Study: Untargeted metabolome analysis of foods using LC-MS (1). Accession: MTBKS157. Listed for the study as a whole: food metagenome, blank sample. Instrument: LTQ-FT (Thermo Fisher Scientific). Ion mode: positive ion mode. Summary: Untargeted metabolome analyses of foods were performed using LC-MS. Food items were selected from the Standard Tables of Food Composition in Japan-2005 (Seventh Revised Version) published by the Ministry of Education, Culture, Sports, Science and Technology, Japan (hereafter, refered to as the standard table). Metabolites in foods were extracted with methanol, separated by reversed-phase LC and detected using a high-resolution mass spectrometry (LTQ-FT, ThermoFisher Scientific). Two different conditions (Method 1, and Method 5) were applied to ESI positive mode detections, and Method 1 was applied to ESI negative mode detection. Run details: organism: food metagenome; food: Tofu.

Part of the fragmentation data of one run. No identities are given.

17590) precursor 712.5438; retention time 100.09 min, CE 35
351.369 145
445.455 93
463.343 410
527.562 211
545.563 999
563.361 142
577.450 91
627.658 170
644.530 94
645.572 169

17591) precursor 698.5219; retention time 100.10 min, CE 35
349.312 176
389.400 130
431.281 218
527.435 280
545.645 122
546.681 138
585.617 149
663.313 185
680.842 174
681.546 999

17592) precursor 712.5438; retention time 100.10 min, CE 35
351.347 119
463.316 332
464.381 173
527.455 202
545.379 999
546.437 496
563.413 138
627.550 215
628.595 124
645.380 155

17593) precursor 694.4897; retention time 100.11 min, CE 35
561.262 84
610.975 45
628.488 86
643.463 223
661.014 168
661.660 101
664.502 999
665.568 435
678.328 120
679.258 63

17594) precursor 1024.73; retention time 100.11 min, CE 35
338.756 154
431.275 240
699.532 305
740.237 157
814.639 210
926.441 263
928.744 364
988.251 356
1006.708 999
1007.666 993

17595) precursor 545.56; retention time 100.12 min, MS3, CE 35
241.401 101
269.152 166
277.265 414
331.205 96
333.601 121
431.345 119
453.482 300
471.306 357
489.468 108
527.473 999

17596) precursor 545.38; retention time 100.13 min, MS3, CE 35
195.101 60
249.356 62
277.332 74
363.626 162
473.528 115
489.541 107
501.558 136
517.783 141
527.448 999
528.653 399

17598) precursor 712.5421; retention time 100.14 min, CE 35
351.297 120
463.302 366
464.272 111
505.367 117
527.454 283
545.385 999
546.451 315
563.297 122
627.454 171
645.456 177

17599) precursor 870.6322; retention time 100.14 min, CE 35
541.615 261
543.491 250
545.657 252
559.567 181
561.484 377
563.490 352
577.589 137
699.630 999
700.534 209
853.808 410

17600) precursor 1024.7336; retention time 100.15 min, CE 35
681.484 444
696.995 760
699.814 405
714.949 798
715.721 298
716.505 487
717.455 448
926.669 274
1006.729 999
1007.715 565

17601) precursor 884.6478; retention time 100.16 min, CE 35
383.346 349
423.376 933
505.424 983
545.506 293
677.438 318
699.477 999
717.374 401
799.391 310
817.412 309
866.703 345

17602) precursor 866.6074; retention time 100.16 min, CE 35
327.223 534
389.334 486
558.861 617
601.907 700
625.629 500
795.864 672
807.474 617
813.513 999
848.432 615
849.359 899

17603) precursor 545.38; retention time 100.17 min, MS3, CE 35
241.229 91
251.306 98
259.249 141
277.233 755
435.276 124
453.610 224
471.449 329
501.379 89
517.608 70
527.456 999

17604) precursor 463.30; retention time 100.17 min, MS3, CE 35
149.047 539
177.226 267
195.202 559
213.174 291
235.289 189
251.020 369
343.323 312
353.481 299
389.154 246
445.409 999

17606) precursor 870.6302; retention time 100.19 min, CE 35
478.781 81
543.326 397
545.794 192
559.514 375
561.426 251
577.549 233
683.599 224
699.574 999
827.487 634
853.533 230

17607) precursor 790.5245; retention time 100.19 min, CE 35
491.484 80
613.508 87
614.394 197
631.794 204
632.506 307
654.546 353
672.323 152
736.411 101
754.340 691
772.368 999

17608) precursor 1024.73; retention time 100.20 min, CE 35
347.005 405
662.218 292
681.210 313
681.943 826
851.619 384
896.963 397
911.794 482
979.355 999
1007.161 793
1008.817 353

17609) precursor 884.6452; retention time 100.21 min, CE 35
423.357 999
463.404 328
505.587 833
527.527 261
545.537 310
677.540 649
681.843 315
699.484 810
731.220 411
799.492 412

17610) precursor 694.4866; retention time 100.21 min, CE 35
509.286 62
608.829 94
625.155 117
629.361 70
643.237 250
643.974 114
661.193 238
664.458 498
665.370 999
678.823 115

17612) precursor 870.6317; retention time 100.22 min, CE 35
543.392 507
545.154 512
559.322 958
561.398 959
563.394 511
699.637 805
827.223 581
851.771 717
852.526 999
853.756 960

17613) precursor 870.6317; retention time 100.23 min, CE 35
541.480 178
543.534 674
559.498 248
561.513 362
563.518 329
577.475 305
683.489 429
699.464 999
827.612 231
853.628 333

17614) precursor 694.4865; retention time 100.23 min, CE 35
521.629 51
545.431 53
561.695 118
628.482 101
629.517 284
643.614 279
661.436 265
664.289 999
665.414 782
679.282 64

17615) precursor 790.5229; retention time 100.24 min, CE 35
491.324 122
614.459 237
631.757 399
632.451 679
654.526 605
672.442 205
736.619 224
754.307 909
771.989 367
772.625 999

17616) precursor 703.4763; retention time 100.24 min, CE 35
335.235 676
336.263 136
353.304 74
391.344 860
392.315 201
563.462 102
589.465 656
590.481 279
603.478 999
604.510 368

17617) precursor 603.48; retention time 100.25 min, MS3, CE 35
251.384 62
335.188 579
391.238 492
392.332 127
463.324 148
489.453 999
490.337 122
503.400 722
504.586 160
585.760 131

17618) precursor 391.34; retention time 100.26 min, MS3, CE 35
277.169 153
291.223 44
335.337 999
336.406 49

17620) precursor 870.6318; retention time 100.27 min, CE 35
411.375 711
543.472 999
544.329 538
698.740 822
699.635 662
785.131 531
811.661 731
834.504 581
852.090 707
853.653 518

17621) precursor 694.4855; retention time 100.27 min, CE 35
607.395 50
609.530 81
627.557 104
663.460 999

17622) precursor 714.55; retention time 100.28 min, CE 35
463.342 203
464.353 412
465.297 185
528.521 254
545.418 251
546.489 999
547.461 553
628.468 180
629.567 241
647.393 237

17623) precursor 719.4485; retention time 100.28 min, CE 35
343.384 125
351.202 161
505.521 202
545.460 127
546.704 340
547.550 176
577.456 166
618.028 151
700.501 814
701.767 999

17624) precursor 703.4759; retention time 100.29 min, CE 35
335.268 561
336.296 134
391.317 732
392.427 143
563.392 99
589.465 682
590.427 216
603.484 999
604.478 290
685.656 76

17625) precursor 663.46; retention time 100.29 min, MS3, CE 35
495.372 92
550.843 81
551.473 634
606.875 128
607.495 999

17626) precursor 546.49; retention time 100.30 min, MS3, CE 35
277.200 140
278.250 279
359.307 91
431.462 86
432.539 136
454.410 118
471.868 88
472.576 163
490.272 128
528.497 999

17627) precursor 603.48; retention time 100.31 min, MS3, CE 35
335.184 618
391.191 698
391.918 128
392.527 164
489.411 945
490.509 182
503.410 999
504.326 137
519.506 179
585.988 128

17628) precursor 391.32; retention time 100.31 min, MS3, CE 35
277.259 45
291.170 51
335.350 999

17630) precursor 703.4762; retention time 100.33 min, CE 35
335.274 406
391.298 525
489.334 64
503.493 52
563.384 58
589.477 604
590.456 56
603.441 999
604.587 85
685.439 125

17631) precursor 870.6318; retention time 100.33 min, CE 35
543.649 457
544.552 306
545.307 279
561.518 999
683.755 289
699.629 748
803.631 425
827.650 323
834.500 312
853.674 351

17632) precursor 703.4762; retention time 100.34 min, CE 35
335.284 446
391.313 579
392.350 126
489.556 55
589.490 577
590.496 227
603.529 999
604.501 375
605.599 63
619.526 83

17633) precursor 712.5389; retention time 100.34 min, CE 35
463.309 234
464.408 363
528.557 199
529.542 249
545.356 254
546.477 999
547.539 669
564.466 176
629.654 216
647.434 294

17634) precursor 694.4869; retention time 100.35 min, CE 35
607.376 79
609.416 38
627.516 61
663.340 999

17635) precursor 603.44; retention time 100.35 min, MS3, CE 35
235.131 79
335.254 454
391.333 355
392.676 51
489.401 522
503.534 999
504.339 74
519.490 100
545.595 89
585.558 61

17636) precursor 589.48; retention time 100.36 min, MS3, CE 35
309.159 32
335.382 582
391.397 337
392.040 64
460.376 37
475.400 999
489.489 700
490.376 44
571.644 118

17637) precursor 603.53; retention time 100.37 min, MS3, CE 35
291.235 233
335.313 339
391.348 212
392.342 120
489.321 785
490.508 156
503.374 999
504.513 290
519.560 125
585.708 316

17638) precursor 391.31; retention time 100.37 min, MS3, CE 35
277.169 41
291.412 38
335.331 999

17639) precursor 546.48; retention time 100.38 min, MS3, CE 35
162.242 230
175.002 305
234.123 260
242.330 328
277.154 479
278.116 288
355.081 266
472.319 999
490.573 234
528.491 981

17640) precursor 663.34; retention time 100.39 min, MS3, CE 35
495.353 55
551.318 542
607.330 999

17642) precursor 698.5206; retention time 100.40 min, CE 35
271.187 999
272.203 247
463.405 199
545.534 237
611.392 132
644.194 138
645.310 208
662.567 111
663.392 140
680.542 163

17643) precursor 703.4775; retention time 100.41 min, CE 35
335.320 433
373.324 99
391.347 742
589.564 773
590.489 115
603.524 999
604.660 93
653.668 106
685.042 111
686.363 118

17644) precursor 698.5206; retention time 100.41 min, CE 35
389.409 183
547.274 321
575.611 196
576.650 179
601.610 192
633.613 228
651.111 265
681.467 650
682.532 999
683.494 781

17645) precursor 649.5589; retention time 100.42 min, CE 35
245.029 98
263.270 119
323.341 72
367.392 365
369.321 249
397.226 88
575.517 999
593.395 170
630.535 66
631.503 334

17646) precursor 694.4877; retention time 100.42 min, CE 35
607.395 59
627.451 70
663.420 999

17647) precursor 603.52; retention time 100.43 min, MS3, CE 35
335.397 517
391.322 642
463.267 116
489.375 931
490.520 106
503.400 999
519.522 143
529.694 82
561.569 109
585.447 318

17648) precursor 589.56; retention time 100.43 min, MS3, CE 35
170.795 200
335.323 154
336.279 202
391.355 442
475.445 860
476.198 224
489.526 999
490.312 282
505.439 164
506.490 244

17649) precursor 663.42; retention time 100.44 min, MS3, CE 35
495.451 72
551.355 634
607.395 999

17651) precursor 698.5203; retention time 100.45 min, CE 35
463.328 518
517.386 150
527.275 209
545.403 999
563.696 145
575.426 156
611.245 308
645.245 332
663.303 480
680.598 190

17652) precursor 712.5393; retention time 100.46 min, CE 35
269.215 82
351.343 147
445.364 121
463.336 616
527.541 254
545.376 999
563.448 127
627.502 189
644.484 63
645.547 129

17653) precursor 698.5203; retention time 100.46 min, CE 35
349.389 260
389.260 231
405.415 471
527.444 271
545.577 359
571.424 260
575.447 231
585.535 260
680.802 275
681.571 999

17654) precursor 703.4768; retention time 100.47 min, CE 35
335.347 413
391.393 556
503.439 47
563.238 73
577.552 83
589.447 593
590.460 53
603.485 999
604.526 88
685.608 154

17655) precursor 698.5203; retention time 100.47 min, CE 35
317.038 170
405.155 169
527.616 291
571.615 167
574.394 249
586.793 245
664.527 242
681.776 364
682.560 290
683.450 999

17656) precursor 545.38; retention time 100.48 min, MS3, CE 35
241.146 73
259.165 92
269.120 116
277.166 423
431.366 86
435.522 87
453.542 200
471.631 121
489.585 98
527.530 999

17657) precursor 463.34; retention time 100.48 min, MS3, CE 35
135.118 274
149.217 708
159.067 202
177.214 357
195.052 999
213.106 350
233.218 184
343.324 268
389.329 187
445.465 761

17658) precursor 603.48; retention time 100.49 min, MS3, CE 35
335.267 210
372.398 138
391.233 332
489.521 999
490.250 100
503.417 819
504.699 56
520.508 82
559.949 84
585.289 143

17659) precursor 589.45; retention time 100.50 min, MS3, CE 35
277.074 144
335.276 212
391.253 210
449.468 83
475.407 666
476.265 341
489.376 999
490.404 78
505.573 214
571.509 114

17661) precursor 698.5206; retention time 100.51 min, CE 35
463.390 681
527.438 174
545.495 999
563.382 168
627.713 172
644.368 256
645.565 231
662.585 258
663.541 242
680.458 243

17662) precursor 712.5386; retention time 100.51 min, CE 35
269.192 111
351.248 120
445.454 122
463.312 703
527.512 235
545.423 999
563.454 129
627.535 194
645.536 132
663.329 65

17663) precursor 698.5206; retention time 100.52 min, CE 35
349.294 285
405.472 696
445.449 292
463.549 468
545.517 468
571.420 419
573.723 303
575.495 631
601.422 394
681.660 999

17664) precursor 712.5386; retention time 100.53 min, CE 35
269.249 110
351.342 111
445.387 113
463.353 699
527.467 259
545.399 999
546.453 156
563.406 174
627.499 174
645.465 160

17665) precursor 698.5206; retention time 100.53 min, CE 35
317.313 184
333.296 332
349.327 229
405.436 227
571.554 250
601.580 221
633.509 201
681.619 441
682.597 999
683.388 824

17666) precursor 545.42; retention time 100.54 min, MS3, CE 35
259.110 106
277.262 471
351.302 60
431.184 128
435.343 201
453.446 380
471.450 286
501.341 99
509.435 72
527.508 999

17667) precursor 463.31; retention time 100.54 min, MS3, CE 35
149.165 466
159.186 295
177.068 391
195.224 640
299.262 258
363.502 223
389.285 272
417.344 323
443.587 307
445.477 999

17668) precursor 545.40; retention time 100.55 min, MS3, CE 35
259.352 87
277.192 322
295.475 66
395.393 57
435.412 196
453.329 294
471.488 295
489.476 69
509.466 56
527.438 999

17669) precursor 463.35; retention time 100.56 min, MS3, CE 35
158.876 379
177.164 548
195.071 993
212.926 462
233.182 460
251.298 256
269.161 299
353.426 280
389.492 388
445.530 999

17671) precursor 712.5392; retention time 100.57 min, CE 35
269.210 129
351.365 83
431.472 75
445.469 101
463.421 713
527.525 251
545.510 999
563.261 179
627.391 214
645.491 190

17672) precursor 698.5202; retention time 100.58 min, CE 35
353.387 258
405.315 315
453.952 214
563.439 240
575.597 999
585.484 301
601.586 345
613.451 283
671.638 380
681.626 898

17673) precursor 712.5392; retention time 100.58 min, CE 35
351.277 135
445.335 143
463.323 768
464.430 90
527.475 242
545.455 999
546.495 169
563.400 122
627.431 182
645.426 139

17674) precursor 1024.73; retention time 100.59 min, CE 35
423.167 336
698.662 327
702.405 724
715.624 492
716.448 275
717.180 560
729.662 303
788.137 375
1006.521 999
1008.844 327

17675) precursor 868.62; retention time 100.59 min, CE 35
561.801 183
683.587 183
685.562 236
692.636 206
701.276 250
715.791 199
752.585 177
801.525 301
809.400 999
850.655 499

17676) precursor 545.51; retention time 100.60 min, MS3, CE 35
259.181 107
277.231 311
431.347 108
435.494 241
453.400 180
471.537 341
473.433 70
501.454 102
517.578 112
527.471 999

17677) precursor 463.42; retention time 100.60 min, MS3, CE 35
149.047 204
176.994 373
195.039 404
212.828 151
251.255 186
343.542 148
371.367 188
389.305 136
419.532 159
445.439 999

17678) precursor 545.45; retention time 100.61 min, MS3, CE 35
227.292 63
235.479 67
277.084 197
333.243 75
403.409 105
435.265 69
453.325 99
471.242 116
491.285 113
527.480 999

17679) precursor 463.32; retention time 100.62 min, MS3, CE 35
135.089 234
149.175 476
159.021 665
176.956 481
195.056 901
213.053 501
251.179 240
371.419 999
389.380 479
445.305 636

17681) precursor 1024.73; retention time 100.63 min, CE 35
642.773 290
699.455 259
813.688 520
851.387 371
898.336 443
921.764 282
932.300 424
940.551 639
1006.529 999
1007.146 369

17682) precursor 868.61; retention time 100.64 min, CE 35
433.405 382
587.323 448
615.723 372
643.642 298
695.262 333
701.414 594
797.755 605
809.341 565
815.633 390
850.542 999

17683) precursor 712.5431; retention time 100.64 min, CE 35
463.270 726
464.358 216
527.474 291
545.397 999
546.484 566
563.420 190
627.473 241
628.480 180
645.375 207
646.629 210

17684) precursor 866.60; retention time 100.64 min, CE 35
579.580 179
699.821 141
742.939 178
745.356 182
781.667 169
799.648 446
807.493 424
813.564 255
831.333 298
849.026 999

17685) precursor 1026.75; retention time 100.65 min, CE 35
688.464 320
697.672 510
699.399 559
700.510 801
714.215 316
715.420 999
716.582 650
717.410 360
718.680 402
1008.884 363

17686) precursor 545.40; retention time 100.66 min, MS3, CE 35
211.325 224
277.349 708
409.456 416
446.849 273
453.440 260
471.637 165
473.502 355
483.568 185
501.681 302
527.380 999

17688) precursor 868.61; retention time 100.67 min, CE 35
521.567 195
545.432 274
661.482 220
692.423 240
701.688 455
783.442 215
809.353 999
815.278 198
832.609 365
850.615 408

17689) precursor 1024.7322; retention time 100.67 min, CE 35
690.334 479
698.583 457
699.624 612
713.833 853
715.516 636
716.558 999
938.693 494
976.619 493
1005.986 488
1007.029 839

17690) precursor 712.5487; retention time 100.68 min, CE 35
423.420 326
463.401 713
505.390 397
544.955 287
545.571 999
562.570 278
627.580 653
644.578 330
645.510 601
677.377 367

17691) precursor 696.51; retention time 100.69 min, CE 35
507.360 154
521.364 360
561.476 287
611.146 176
628.598 134
643.409 370
664.355 901
665.444 999
678.605 323
679.585 137

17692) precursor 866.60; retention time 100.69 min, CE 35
409.411 211
558.445 214
564.899 212
699.520 205
745.374 224
799.635 218
807.428 328
813.475 340
848.415 666
849.329 999

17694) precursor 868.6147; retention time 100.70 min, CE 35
557.544 371
559.486 266
575.370 280
681.689 523
686.673 251
697.710 256
809.819 359
810.571 879
851.500 999
852.366 241

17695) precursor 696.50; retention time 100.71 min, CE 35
521.482 191
561.347 364
610.399 104
611.331 168
628.541 203
629.637 145
643.543 380
661.452 314
664.345 999
665.398 568

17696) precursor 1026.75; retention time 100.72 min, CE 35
698.409 667
699.624 505
714.583 363
716.818 999
733.227 684
883.673 481
912.733 398
924.490 400
940.651 330
1008.768 390

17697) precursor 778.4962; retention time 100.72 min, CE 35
295.108 286
521.313 450
630.796 328
656.233 339
657.326 273
729.579 281
732.031 394
759.535 343
760.227 410
761.303 999

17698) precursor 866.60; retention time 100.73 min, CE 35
781.756 999
795.742 771
806.353 526
807.608 883
810.917 565
813.484 493
831.799 917
847.832 607
848.751 582
849.520 888

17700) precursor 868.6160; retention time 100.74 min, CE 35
433.459 409
527.313 507
537.688 541
543.602 503
562.920 598
575.272 710
697.701 744
716.483 440
784.135 650
810.207 999

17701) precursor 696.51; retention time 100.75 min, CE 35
507.399 268
521.370 341
561.547 526
609.512 304
643.490 526
647.518 334
661.446 551
664.361 685
665.461 999
678.798 558

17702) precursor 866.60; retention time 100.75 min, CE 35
527.603 505
733.524 432
781.652 713
798.469 734
799.413 556
807.660 608
813.182 395
817.776 444
848.633 999
849.443 574
